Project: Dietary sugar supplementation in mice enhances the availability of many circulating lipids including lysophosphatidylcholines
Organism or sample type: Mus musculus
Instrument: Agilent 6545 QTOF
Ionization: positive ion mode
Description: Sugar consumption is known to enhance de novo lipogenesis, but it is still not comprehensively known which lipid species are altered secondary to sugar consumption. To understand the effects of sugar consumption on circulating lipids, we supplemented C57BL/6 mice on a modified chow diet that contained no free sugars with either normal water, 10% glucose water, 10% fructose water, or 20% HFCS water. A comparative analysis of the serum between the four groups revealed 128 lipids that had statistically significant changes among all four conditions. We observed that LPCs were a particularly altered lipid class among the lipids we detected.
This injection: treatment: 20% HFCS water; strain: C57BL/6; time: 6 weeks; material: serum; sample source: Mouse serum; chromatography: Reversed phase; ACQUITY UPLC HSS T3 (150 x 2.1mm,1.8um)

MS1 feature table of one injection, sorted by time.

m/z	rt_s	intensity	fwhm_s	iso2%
858.8	1394	5.1e2	6	-
744.6	1395	8.5e2	5	-
770.7	1395	5.0e2	5	-
908.8	1395	4.4e2	5	-
765.6	1395	3.9e2	3	-
936.6	1395	3.4e2	5	-
369.4	1396	2.3e3	11	-
954.8	1396	8.3e2	4	-
864.7	1396	5.3e2	4	-
996.8	1396	3.6e2	3	-
743.6	1396	2.0e3	7	-
283.3	1396	9.8e2	5	-
768.7	1396	4.7e2	11	-
284.3	1396	3.8e2	10	-
882.8	1396	3.4e2	2	-
980.9	1397	1.4e3	3	-
809.7	1397	5.5e2	9	-
865.8	1397	6.5e2	2	-
904.8	1398	1.6e3	2	-
908.8	1398	8.3e2	4	-
864.8	1399	1.3e3	5	-
799.7	1399	5.5e2	5	-
794.7	1399	2.1e3	6	15
998.8	1399	5.7e2	11	-
849.8	1400	1.2e3	2	-
934.8	1400	7.6e2	7	-
905.8	1400	1.3e3	6	-
917.7	1400	7.1e2	7	-
986.7	1400	4.9e2	7	-
952.8	1400	4.7e2	7	-
495.4	1401	4.1e2	3	-
283.3	1401	7.4e2	3	-
999.8	1401	6.3e2	9	-
989.9	1401	6.2e2	4	-
1056.9	1401	3.4e2	4	-
1042.9	1402	9.3e2	7	-
867.7	1402	6.4e2	6	-
515.4	1402	5.1e2	8	-
995.9	1402	4.5e2	5	-
977.8	1403	8.5e2	7	-
